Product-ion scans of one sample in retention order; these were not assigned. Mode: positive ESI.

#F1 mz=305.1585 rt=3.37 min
high: [305.1575]
mid: [131.0014 230.9335 263.9050]

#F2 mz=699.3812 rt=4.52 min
high: [696.3717 696.8733 699.3798]
mid: [89.0602 133.0862 446.8560 525.2849 644.0136 697.3671]

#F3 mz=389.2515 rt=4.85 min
high: [387.2359 389.2512]
low: [352.8688]

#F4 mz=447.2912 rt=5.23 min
high: [445.2762 447.2916]
mid: [262.9197 368.8916 428.8565]

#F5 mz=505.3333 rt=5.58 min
high: [503.3186 505.3348]
low: [359.8672]

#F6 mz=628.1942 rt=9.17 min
high: [223.0630 285.0098 299.0619 355.0697 356.0698]
mid: [73.0486 149.0462 167.0561 207.0322 224.0638 225.0432 266.9991 281.0510 282.0485 286.0103 297.0840 300.0618 301.0582 341.0174 357.0684 359.0271 360.0283 371.1012 372.1041 373.0883 429.0884]
low: [91.0582 147.0654 226.0446 268.0007 287.0077 324.9880 361.0267 374.0808 430.0906 445.1288]

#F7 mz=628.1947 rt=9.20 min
high: [223.0639 281.0533 285.0094 299.0605 355.0695 356.0704 357.0693 359.0295]
mid: [73.0487 91.0576 149.0463 167.0587 207.0318 224.0633 225.0442 226.0393 266.9989 282.0499 286.0078 287.0055 297.0821 300.0588 341.0164 342.0214 358.0673 360.0246 371.1031 372.1036 373.0844 374.0827 429.0881 430.0818]
low: [301.0599 431.0942 625.4033]

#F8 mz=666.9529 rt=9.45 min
high: [87.0449 646.4310]

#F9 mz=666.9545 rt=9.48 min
high: [87.0451 646.9282]

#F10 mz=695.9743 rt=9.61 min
high: [87.0452]
mid: [261.1703 675.4415]

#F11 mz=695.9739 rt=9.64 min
high: [87.0442 175.1337 203.1283 226.9556]
mid: [675.9543]

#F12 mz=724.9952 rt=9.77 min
high: [87.0443]
mid: [203.1321]

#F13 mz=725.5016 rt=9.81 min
high: [87.0441 145.0830 203.1253 399.2387 552.5215 704.4739 704.9658]

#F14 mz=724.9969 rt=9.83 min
high: [87.0453]
mid: [145.0848 203.1270 552.5230 704.4790 704.9794]

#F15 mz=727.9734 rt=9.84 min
high: [87.0449 727.9766]
mid: [704.4714 704.9739]
low: [203.1267 552.5395]

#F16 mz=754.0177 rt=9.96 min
high: [87.0447]
mid: [203.1294 261.1702 733.5035]

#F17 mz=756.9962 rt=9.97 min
high: [756.9960]
mid: [87.0456 203.1277]
low: [145.0859 417.2431 475.2881 733.5003]

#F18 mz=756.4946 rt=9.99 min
high: [87.0452 756.4959]
low: [203.1272 533.3361 604.7029]

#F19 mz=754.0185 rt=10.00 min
high: [87.0450 203.1258 733.4916]
mid: [81.0310 175.1274 417.2404]

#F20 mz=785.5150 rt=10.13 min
high: [785.5149]
mid: [87.0460]
low: [145.0870 203.1298 762.5304 783.1971]

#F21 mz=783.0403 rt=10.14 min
high: [87.0454 165.0908 200.1227 762.5195 763.0179]
mid: [203.1292 229.1417]

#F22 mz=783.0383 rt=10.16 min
high: [87.0453 165.0921 203.1252]
mid: [200.1213 258.1626 261.1714]

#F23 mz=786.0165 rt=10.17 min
high: [786.0191]
mid: [87.0450 203.1272]
low: [81.0310 200.1243 226.9501 261.1706 284.8155 417.2516 533.3330 762.5151 763.0311]

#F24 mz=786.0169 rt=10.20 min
high: [786.0166]
mid: [87.0449 203.1269 783.1854 784.1820]
low: [200.1200 226.9523 762.5199 783.5219]

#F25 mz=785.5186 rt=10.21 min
high: [785.5157]
mid: [87.0443 782.1877 782.8570 783.1914 783.5433]
low: [203.1290]

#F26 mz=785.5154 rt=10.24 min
high: [785.5164]
mid: [87.0475 203.1263 782.1904 782.8598 783.1866 783.5378]

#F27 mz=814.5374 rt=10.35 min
high: [814.5369]
mid: [87.0445 200.1214]
low: [145.0888 203.1325 261.1663 765.4846 791.5331 812.5615]

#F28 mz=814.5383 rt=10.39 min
high: [814.5361]
mid: [87.0435 200.1226 203.1241]

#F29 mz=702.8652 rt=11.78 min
high: [226.9512]
mid: [158.9649 162.9985 294.9382 298.9764 362.9268 430.9129]
low: [90.9759 227.9528 228.9542 699.4647 700.8043]

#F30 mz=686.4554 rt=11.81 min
high: [686.4545]
mid: [87.0442 158.9651 162.9983 216.9247 226.9507]
low: [243.9399 671.1046]

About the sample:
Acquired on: maXis
Sample: method: C18 reversed-phase UHPLC, positive mode, maXis Impact; run type: blank
Title: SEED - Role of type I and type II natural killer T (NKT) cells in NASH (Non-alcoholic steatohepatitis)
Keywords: metabolomics, Non-alcoholic steatohepatitis
MassIVE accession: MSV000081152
